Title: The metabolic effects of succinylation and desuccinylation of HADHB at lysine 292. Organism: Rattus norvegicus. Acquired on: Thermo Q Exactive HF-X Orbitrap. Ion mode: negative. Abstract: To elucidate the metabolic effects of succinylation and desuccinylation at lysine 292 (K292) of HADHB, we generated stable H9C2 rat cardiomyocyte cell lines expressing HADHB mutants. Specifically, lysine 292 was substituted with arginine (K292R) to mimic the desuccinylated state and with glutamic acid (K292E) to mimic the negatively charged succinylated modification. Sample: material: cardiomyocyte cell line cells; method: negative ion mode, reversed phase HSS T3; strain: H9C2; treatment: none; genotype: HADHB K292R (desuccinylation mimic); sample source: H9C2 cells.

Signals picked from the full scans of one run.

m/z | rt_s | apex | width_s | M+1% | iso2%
209.0666 | 333 | 5.7e5 | 14 | - | -
292.1270 | 333 | 4.1e5 | 5 | - | -
260.1011 | 333 | 3.9e5 | 4 | - | -
257.1757 | 333 | 3.5e5 | 12 | - | -
195.0653 | 333 | 3.5e5 | 6 | - | -
191.1069 | 334 | 1.7e6 | 4 | - | -
308.1988 | 334 | 1.4e6 | 4 | - | -
746.5099 | 334 | 8.6e5 | 17 | - | -
323.1486 | 334 | 5.3e5 | 4 | - | -
327.2179 | 335 | 1.5e6 | 9 | - | -
265.1083 | 335 | 6.6e5 | 9 | - | -
280.9828 | 335 | 5.4e5 | 50 | - | -
207.0655 | 335 | 5.1e5 | 7 | - | -
375.0328 | 335 | 4.8e5 | 8 | - | -
193.1230 | 335 | 4.6e5 | 16 | - | -
271.1545 | 335 | 4.6e5 | 48 | - | -
271.1909 | 335 | 4.3e5 | 13 | - | -
315.0568 | 335 | 2.8e6 | 4 | - | -
351.0338 | 335 | 1.8e6 | 4 | - | -
179.0697 | 335 | 1.3e6 | 6 | - | -
84.0081 | 335 | 1.0e6 | 39 | - | -
206.1171 | 335 | 9.5e5 | 4 | - | -
273.1274 | 335 | 6.7e5 | 29 | - | -
303.0837 | 335 | 5.6e5 | 14 | - | -
317.0543 | 335 | 5.1e5 | 3 | - | -
733.5522 | 335 | 4.1e5 | 12 | - | -
778.5640 | 336 | 4.7e5 | 10 | - | -
818.5948 | 336 | 4.2e5 | 6 | - | -
263.1283 | 337 | 3.1e6 | 6 | - | -
215.1643 | 337 | 2.4e6 | 6 | - | -
197.0603 | 337 | 9.3e5 | 4 | - | -
95.0240 | 337 | 6.0e5 | 21 | - | -
209.1075 | 337 | 5.7e5 | 6 | - | -
293.1396 | 337 | 4.0e5 | 5 | - | -
237.1127 | 338 | 4.7e6 | 4 | 14 | -
305.0824 | 338 | 1.1e6 | 4 | - | -
427.0286 | 338 | 5.5e5 | 23 | - | -
299.1857 | 338 | 4.3e5 | 17 | - | -
275.2222 | 338 | 3.5e5 | 5 | - | -
287.2231 | 338 | 1.2e6 | 11 | - | -
231.1031 | 338 | 7.5e5 | 6 | - | -
273.1517 | 338 | 5.0e5 | 3 | - | -
297.1326 | 338 | 3.8e5 | 5 | - | -
242.0791 | 338 | 3.8e5 | 9 | - | -
237.1486 | 339 | 3.3e6 | 4 | 14 | -
221.1178 | 339 | 1.7e6 | 5 | - | -
373.0438 | 339 | 1.5e6 | 11 | 28 | -
125.0961 | 339 | 1.3e6 | 6 | - | -
348.2756 | 339 | 5.6e5 | 8 | - | -
236.1400 | 339 | 5.2e5 | 3 | - | -
314.1611 | 340 | 1.8e6 | 3 | - | -
279.1236 | 340 | 1.4e6 | 5 | - | -
251.1131 | 340 | 9.4e5 | 3 | - | -
471.2587 | 340 | 5.3e5 | 3 | - | -
235.0973 | 340 | 4.1e5 | 6 | - | -
527.2997 | 340 | 3.8e5 | 5 | - | -
185.1541 | 341 | 1.8e6 | 8 | - | -
370.0206 | 341 | 9.7e5 | 4 | - | -
198.9310 | 341 | 4.6e5 | 32 | - | -
375.1840 | 341 | 3.7e5 | 7 | - | -
217.1224 | 341 | 3.9e6 | 5 | 15 | -
187.1334 | 341 | 3.7e6 | 5 | 13 | -
788.5473 | 341 | 6.2e5 | 10 | - | -
167.1068 | 341 | 6.1e5 | 8 | - | -
193.0868 | 341 | 5.0e5 | 7 | - | -
174.8862 | 341 | 5.0e5 | 23 | - | -
716.5250 | 341 | 4.9e5 | 11 | - | -
344.9780 | 341 | 3.9e5 | 33 | - | -
828.5150 | 341 | 3.8e5 | 6 | - | -
232.1343 | 342 | 1.5e6 | 3 | - | -
501.2800 | 342 | 6.9e5 | 26 | - | -
747.5051 | 342 | 5.0e5 | 18 | - | -
149.0087 | 342 | 3.8e5 | 9 | - | -
401.3011 | 343 | 2.3e6 | 3 | - | -
304.2119 | 343 | 1.6e6 | 13 | 22 | -
311.1857 | 343 | 1.1e6 | 8 | - | -
196.8941 | 343 | 9.4e5 | 62 | - | -
841.5839 | 343 | 8.8e5 | 20 | - | -
799.5364 | 343 | 8.5e5 | 16 | - | -
445.1841 | 343 | 5.6e5 | 4 | - | -
489.2128 | 343 | 5.3e5 | 6 | - | -
814.5618 | 343 | 4.1e5 | 12 | - | -
761.4986 | 343 | 4.0e5 | 9 | - | -
820.4964 | 343 | 3.9e5 | 8 | - | -
238.9680 | 343 | 3.8e5 | 14 | - | -
257.1757 | 343 | 3.7e5 | 6 | - | -
249.1129 | 344 | 3.6e6 | 5 | - | -
309.1347 | 344 | 3.6e6 | 5 | 20 | -
211.0351 | 344 | 3.5e6 | 5 | - | -
87.0439 | 344 | 1.8e6 | 5 | - | -
235.1339 | 344 | 1.4e6 | 18 | - | -
180.1020 | 344 | 1.2e6 | 5 | - | -
498.2894 | 344 | 6.8e5 | 8 | - | -
184.0610 | 344 | 4.8e5 | 56 | - | -
330.1346 | 344 | 4.7e5 | 13 | - | -
83.0352 | 344 | 4.1e5 | 11 | - | -
177.0915 | 344 | 3.4e6 | 5 | - | -
207.1390 | 344 | 1.5e6 | 6 | - | -
280.1683 | 344 | 5.4e5 | 14 | - | -
273.4743 | 344 | 5.1e5 | 17 | - | -
485.6823 | 344 | 4.4e5 | 26 | - | -
126.0301 | 344 | 3.6e5 | 13 | - | -
315.1799 | 345 | 5.0e6 | 5 | 17 | -
153.0909 | 345 | 2.8e6 | 4 | - | -
570.2845 | 345 | 1.0e6 | 29 | - | -
583.3790 | 345 | 9.6e5 | 29 | - | -
118.9315 | 345 | 8.9e5 | 36 | - | -
483.2735 | 345 | 6.8e5 | 20 | - | -
285.1704 | 345 | 5.7e5 | 9 | - | -
186.1208 | 345 | 5.4e5 | 10 | - | -
389.2897 | 345 | 5.0e5 | 22 | - | -
151.0045 | 345 | 5.0e5 | 8 | - | -
155.0339 | 345 | 3.9e5 | 25 | - | -
265.1440 | 346 | 3.3e6 | 7 | 14 | -
286.2012 | 346 | 1.9e6 | 5 | - | -
201.9565 | 346 | 1.9e6 | 38 | - | -
269.1211 | 346 | 1.9e6 | 6 | - | -
259.1369 | 346 | 1.9e6 | 3 | - | -
226.1804 | 346 | 1.0e6 | 7 | - | -
183.1382 | 346 | 8.9e5 | 6 | - | -
262.1572 | 346 | 8.3e5 | 6 | - | -
843.5922 | 346 | 8.2e5 | 17 | - | -
159.9385 | 346 | 7.8e5 | 18 | - | -
171.9461 | 346 | 4.6e5 | 55 | - | -
331.1409 | 346 | 3.7e5 | 10 | - | -
283.1913 | 346 | 3.7e5 | 16 | - | -
156.8939 | 346 | 3.7e5 | 10 | - | -
193.0860 | 347 | 3.7e6 | 5 | - | -
153.1276 | 347 | 3.2e6 | 5 | - | -
227.1288 | 347 | 2.6e6 | 12 | - | -
179.1073 | 347 | 1.2e6 | 4 | - | -
465.3177 | 347 | 1.1e6 | 16 | - | -
177.9121 | 347 | 8.4e5 | 14 | - | -
520.2671 | 347 | 5.6e5 | 36 | - | -
281.0860 | 347 | 5.3e5 | 5 | - | -
478.2932 | 347 | 5.1e5 | 18 | - | -
233.1179 | 347 | 4.5e5 | 7 | - | -
257.2389 | 347 | 4.0e5 | 9 | - | -
249.1496 | 347 | 3.7e5 | 6 | - | -
462.2984 | 347 | 3.6e5 | 12 | - | -
600.3254 | 348 | 1.5e6 | 26 | - | -
209.1081 | 348 | 1.1e6 | 8 | - | -
750.5418 | 348 | 8.0e5 | 11 | - | -
102.0186 | 348 | 7.7e5 | 76 | - | -
437.2649 | 348 | 5.1e5 | 12 | - | -
128.0400 | 348 | 3.7e5 | 54 | - | -
216.8532 | 348 | 4.5e5 | 38 | - | -
329.2326 | 349 | 1.2e6 | 8 | - | -
866.5939 | 349 | 9.2e5 | 17 | 62 | -
135.8939 | 349 | 8.4e5 | 35 | - | -
163.0392 | 349 | 8.1e5 | 7 | - | -
342.2462 | 349 | 7.3e5 | 14 | - | -
286.2384 | 349 | 6.5e5 | 3 | - | -
201.1487 | 349 | 6.4e5 | 7 | - | -
112.9891 | 349 | 3.6e5 | 10 | - | -
804.5722 | 350 | 9.2e5 | 11 | - | -
789.6062 | 350 | 7.4e5 | 6 | - | -
165.0910 | 350 | 6.9e5 | 4 | - | -
494.2522 | 350 | 5.7e5 | 3 | - | -
622.3076 | 350 | 4.7e5 | 23 | - | -
180.0581 | 350 | 4.1e5 | 16 | - | -
87.0109 | 350 | 4.0e5 | 24 | - | -
237.1493 | 350 | 2.3e6 | 8 | - | -
258.1525 | 350 | 1.1e6 | 8 | - | -
352.0750 | 350 | 1.1e6 | 7 | - | -
766.5187 | 350 | 1.1e6 | 15 | - | -
598.3096 | 350 | 1.0e6 | 18 | - | -
544.2654 | 350 | 5.8e5 | 23 | - | -
126.0546 | 350 | 4.1e5 | 4 | - | -
497.2727 | 350 | 3.5e5 | 8 | - | -
197.1538 | 351 | 2.8e6 | 5 | - | -
207.1020 | 351 | 2.1e6 | 4 | - | -
84.6201 | 351 | 5.1e5 | 16 | - | -
263.1307 | 352 | 3.3e6 | 9 | - | -
199.1692 | 352 | 2.0e6 | 220 | - | -
255.1601 | 352 | 1.3e6 | 7 | - | -
723.5148 | 353 | 1.8e6 | 19 | - | -
688.5451 | 353 | 1.7e6 | 13 | - | -
94.9798 | 353 | 1.5e6 | 6 | - | -
243.0526 | 354 | 5.3e6 | 4 | - | -
149.0085 | 354 | 4.9e6 | 4 | - | -
276.0362 | 354 | 4.7e6 | 5 | - | -
240.0305 | 354 | 3.8e6 | 4 | - | -
165.0399 | 354 | 3.8e6 | 7 | - | -
227.0217 | 354 | 3.4e6 | 5 | - | -
217.0865 | 354 | 3.0e6 | 3 | - | -
238.0933 | 354 | 3.0e6 | 4 | - | -
764.5370 | 354 | 2.9e6 | 17 | - | -
242.0395 | 354 | 2.7e6 | 4 | - | -
532.0370 | 354 | 2.4e6 | 4 | - | -
321.0614 | 354 | 2.4e6 | 5 | - | -
243.0361 | 354 | 2.1e6 | 4 | - | -
283.0498 | 354 | 1.6e6 | 5 | - | -
269.2486 | 354 | 1.4e6 | 10 | - | -
112.9982 | 354 | 1.1e6 | 10 | - | -
737.5368 | 354 | 2.6e6 | 26 | - | -
301.1199 | 354 | 2.5e6 | 19 | - | -
842.5954 | 354 | 1.9e6 | 11 | - | -
237.0586 | 354 | 1.5e6 | 5 | - | -
764.6100 | 354 | 1.3e6 | 5 | - | -
89.0267 | 354 | 1.3e6 | 12 | - | -
309.2791 | 354 | 1.0e6 | 18 | - | -
789.6185 | 355 | 1.1e6 | 14 | - | -
817.5791 | 356 | 2.2e6 | 14 | - | -
840.5767 | 356 | 2.2e6 | 16 | - | -
739.5409 | 356 | 1.4e6 | 22 | - | -
507.2600 | 357 | 5.4e6 | 2 | - | -
287.2221 | 357 | 1.3e6 | 5 | - | -
85.0283 | 357 | 1.3e6 | 16 | - | -
99.0078 | 357 | 1.2e6 | 25 | - | -
118.9257 | 358 | 4.4e6 | 58 | - | -
187.1335 | 358 | 2.9e6 | 9 | - | -
229.2141 | 358 | 1.7e6 | 19 | - | -
619.2853 | 358 | 1.5e6 | 37 | - | -
392.1197 | 358 | 1.5e6 | 13 | - | -
139.1116 | 358 | 1.2e6 | 4 | - | -
111.8196 | 358 | 1.2e6 | 4 | - | -
859.5999 | 359 | 5.4e6 | 4 | - | -
91.5165 | 359 | 5.1e6 | 4 | - | -
511.2269 | 359 | 5.1e6 | 4 | - | -
861.5908 | 359 | 4.1e6 | 4 | 56 | -
91.6280 | 359 | 4.0e6 | 3 | - | -
529.2421 | 359 | 3.9e6 | 5 | - | -
91.7359 | 359 | 3.8e6 | 4 | - | -
205.9014 | 359 | 3.7e6 | 3 | - | -
223.1330 | 359 | 3.7e6 | 7 | - | -
512.2335 | 359 | 3.2e6 | 4 | - | -
103.0760 | 359 | 3.2e6 | 5 | - | -
99.9247 | 359 | 2.7e6 | 10 | - | -
206.1527 | 359 | 2.7e6 | 4 | - | -
819.5889 | 359 | 2.4e6 | 4 | - | -
205.9136 | 359 | 2.2e6 | 4 | - | -
103.0802 | 359 | 2.0e6 | 3 | - | -
105.0182 | 359 | 1.8e6 | 326 | - | -
407.2797 | 360 | 4.9e6 | 6 | - | -
501.3342 | 360 | 3.5e6 | 5 | - | -
409.1268 | 360 | 1.6e6 | 3 | - | -
171.0655 | 360 | 8.4e5 | 5 | - | -
229.1805 | 360 | 1.5e6 | 6 | - | -
118.9313 | 360 | 1.3e6 | 15 | - | -
161.0595 | 361 | 5.4e6 | 5 | - | -
411.2558 | 361 | 4.9e6 | 6 | - | -
146.0362 | 361 | 2.8e6 | 4 | - | -
570.2846 | 361 | 1.5e6 | 8 | - | -
191.0185 | 361 | 1.4e6 | 8 | - | -
114.0186 | 361 | 7.6e5 | 24 | - | -
282.2071 | 362 | 1.5e6 | 4 | - | -
131.0702 | 362 | 9.4e5 | 20 | - | -
265.1652 | 363 | 3.9e6 | 3 | - | -
155.0258 | 363 | 3.4e6 | 4 | - | -
311.2111 | 363 | 2.4e6 | 4 | - | -
149.0086 | 363 | 1.7e6 | 5 | - | -
244.0361 | 363 | 1.7e6 | 3 | - | -
125.0233 | 363 | 1.7e6 | 11 | - | -
201.1486 | 363 | 1.6e6 | 16 | - | -
172.1053 | 363 | 1.5e6 | 12 | - | -
223.0168 | 363 | 1.2e6 | 8 | - | -
142.0501 | 363 | 9.9e5 | 36 | - | -
255.1598 | 363 | 1.7e6 | 3 | - | -
276.1593 | 364 | 2.5e6 | 5 | - | -
269.2484 | 364 | 9.9e5 | 26 | - | -
152.0341 | 364 | 9.4e5 | 7 | - | -
133.0496 | 364 | 6.7e5 | 19 | - | -
265.1443 | 365 | 2.9e6 | 7 | - | -
234.9755 | 365 | 1.7e6 | 17 | - | -
287.2226 | 365 | 1.1e6 | 13 | - | -
549.1024 | 365 | 1.1e6 | 4 | - | -
103.0389 | 365 | 1.1e6 | 36 | - | -
102.0550 | 365 | 7.1e5 | 11 | - | -
282.2514 | 365 | 6.1e5 | 6 | - | -
213.1490 | 365 | 5.3e6 | 11 | - | -
155.0008 | 365 | 2.0e6 | 31 | - | -
195.8100 | 365 | 2.0e6 | 62 | - | -
445.1842 | 365 | 1.1e6 | 5 | - | -
92.9269 | 365 | 9.9e5 | 16 | - | -
250.1441 | 365 | 9.0e5 | 21 | - | -
201.1123 | 365 | 7.6e5 | 5 | - | -
194.1180 | 366 | 2.9e6 | 4 | - | -
269.1205 | 366 | 2.2e6 | 3 | - | -
155.8647 | 366 | 1.9e6 | 30 | - | -
747.5161 | 366 | 1.4e6 | 10 | - | -
155.0703 | 366 | 1.1e6 | 8 | - | -
353.1010 | 366 | 9.7e5 | 10 | - | -
217.0024 | 366 | 8.9e5 | 11 | - | -
127.0388 | 366 | 7.9e5 | 32 | - | -
122.0316 | 366 | 7.1e5 | 17 | - | -
129.0909 | 366 | 6.9e5 | 20 | - | -
97.0285 | 366 | 5.0e5 | 5 | - | -
505.2067 | 367 | 1.3e6 | 7 | - | -
201.9567 | 367 | 7.7e5 | 16 | - | -
94.9240 | 367 | 6.9e5 | 16 | - | -
132.9453 | 367 | 6.6e5 | 13 | - | -
116.0422 | 367 | 5.3e5 | 9 | - | -
759.5623 | 368 | 1.3e6 | 4 | - | -
242.1761 | 368 | 1.3e6 | 10 | - | -
447.1333 | 368 | 9.4e5 | 10 | - | -
239.0811 | 368 | 9.2e5 | 10 | - | -
180.0659 | 368 | 7.1e5 | 12 | - | -
221.1535 | 369 | 3.9e6 | 4 | - | -
220.1465 | 369 | 2.0e6 | 4 | - | -
869.6007 | 369 | 9.2e5 | 4 | - | -
151.0613 | 369 | 7.9e5 | 18 | - | -
157.8619 | 369 | 5.6e5 | 10 | - | -
474.6869 | 369 | 5.4e5 | 10 | - | -
546.2812 | 369 | 1.9e6 | 24 | - | -
329.2330 | 369 | 7.2e5 | 11 | - | -
285.1161 | 369 | 6.6e5 | 8 | - | -
225.0507 | 369 | 6.6e5 | 10 | - | -
98.0237 | 369 | 5.9e5 | 6 | - | -
492.3457 | 369 | 5.4e5 | 11 | - | -
737.5373 | 370 | 3.1e6 | 34 | - | -
571.2873 | 370 | 2.8e6 | 32 | - | -
283.1101 | 370 | 2.3e6 | 9 | - | -
779.5561 | 370 | 9.2e5 | 4 | - | -
767.5235 | 370 | 8.8e5 | 8 | - | -
400.2267 | 370 | 8.2e5 | 4 | - | -
436.2839 | 370 | 6.8e5 | 10 | - | -
687.5456 | 371 | 3.6e6 | 34 | - | -
232.9750 | 371 | 1.1e6 | 16 | - | -
736.5152 | 371 | 7.5e5 | 6 | - | -
104.0342 | 371 | 6.9e5 | 14 | - | -
173.1172 | 371 | 6.9e5 | 13 | - | -
491.2202 | 371 | 6.5e5 | 7 | - | -
156.0657 | 371 | 5.7e5 | 11 | - | -
283.2493 | 371 | 5.5e5 | 5 | - | -
298.1657 | 372 | 4.3e6 | 4 | 16 | -
251.1642 | 372 | 3.4e6 | 14 | - | -
176.1436 | 372 | 1.8e6 | 3 | - | -
775.5990 | 372 | 1.3e6 | 17 | - | -
826.5855 | 372 | 7.8e5 | 12 | - | -
91.0201 | 372 | 5.5e5 | 5 | - | -
158.0894 | 372 | 5.1e5 | 10 | - | -
191.1069 | 372 | 2.2e6 | 9 | - | -
156.9899 | 372 | 1.4e6 | 34 | - | -
223.0168 | 372 | 1.2e6 | 5 | - | -
88.0030 | 372 | 9.9e5 | 32 | - | -
351.1821 | 372 | 8.9e5 | 13 | - | -
330.1323 | 372 | 8.4e5 | 6 | - | -
527.2998 | 372 | 5.4e5 | 4 | - | -
270.2073 | 372 | 5.4e5 | 6 | - | -
745.5016 | 372 | 5.1e5 | 5 | - | -
473.2194 | 373 | 5.0e6 | 5 | 35 | -
233.1038 | 373 | 1.9e6 | 5 | - | -
293.1239 | 373 | 1.4e6 | 4 | - | -
815.5610 | 373 | 6.6e5 | 12 | - | -
717.5247 | 373 | 6.2e5 | 13 | - | -
769.5019 | 373 | 5.3e5 | 5 | - | -
239.0757 | 374 | 2.6e6 | 48 | - | -
283.2442 | 374 | 6.0e5 | 7 | - | -
395.2436 | 374 | 3.0e6 | 5 | - | -
208.0609 | 374 | 1.2e6 | 5 | - | -
215.1285 | 374 | 1.0e6 | 20 | - | -
869.6145 | 374 | 8.8e5 | 7 | - | -
91.0211 | 374 | 6.9e5 | 9 | - | -
199.0968 | 374 | 6.6e5 | 8 | - | -
485.6816 | 374 | 6.3e5 | 13 | - | -
84.6228 | 374 | 5.4e5 | 12 | - | -
339.2180 | 374 | 5.0e5 | 5 | - | -
200.0108 | 375 | 1.9e6 | 5 | - | -
739.5403 | 375 | 1.6e6 | 19 | - | -
738.5364 | 375 | 1.3e6 | 14 | - | -
824.5865 | 375 | 1.1e6 | 12 | - | -
747.5709 | 375 | 9.9e5 | 6 | - | -
343.2485 | 375 | 5.7e5 | 12 | - | -
554.3471 | 375 | 5.5e5 | 6 | - | -
154.8677 | 375 | 3.8e5 | 7 | - | -
169.1222 | 376 | 3.7e6 | 14 | - | -
621.3007 | 376 | 2.7e6 | 40 | - | -
688.5456 | 376 | 1.6e6 | 33 | - | -
142.0194 | 376 | 1.2e6 | 31 | - | -
301.1587 | 376 | 1.2e6 | 7 | - | -
253.0746 | 376 | 9.9e5 | 5 | - | -
202.0086 | 376 | 8.3e5 | 5 | - | -
191.0554 | 376 | 6.7e5 | 10 | - | -
237.0438 | 376 | 6.6e5 | 3 | - | -
248.5807 | 376 | 4.8e5 | 5 | - | -
96.9630 | 376 | 4.6e5 | 11 | - | -
194.0816 | 377 | 4.6e6 | 6 | - | -
804.5739 | 377 | 2.9e6 | 28 | - | -
283.1906 | 377 | 2.5e6 | 16 | - | -
434.2137 | 377 | 1.4e6 | 4 | - | -
356.2631 | 377 | 1.4e6 | 33 | - | -
307.1548 | 377 | 1.2e6 | 9 | - | -
793.5752 | 377 | 9.5e5 | 9 | - | -
203.1429 | 377 | 9.2e5 | 3 | - | -
844.5925 | 377 | 9.0e5 | 11 | - | -
825.5787 | 377 | 8.4e5 | 5 | - | -
544.2654 | 377 | 7.5e5 | 13 | - | -
297.0998 | 377 | 6.6e5 | 4 | - | -
482.3147 | 377 | 6.5e5 | 8 | - | -
409.2704 | 377 | 6.5e5 | 7 | - | -
201.1125 | 377 | 5.4e5 | 9 | - | -
93.0335 | 377 | 5.4e5 | 5 | - | -
247.1700 | 378 | 2.6e6 | 5 | - | -
223.1331 | 378 | 2.6e6 | 7 | - | -
601.3219 | 378 | 1.2e6 | 11 | - | -
199.8044 | 378 | 9.3e5 | 22 | - | -
865.5817 | 378 | 7.5e5 | 8 | - | -
698.5156 | 378 | 6.5e5 | 15 | - | -
473.2805 | 378 | 5.7e5 | 10 | - | -
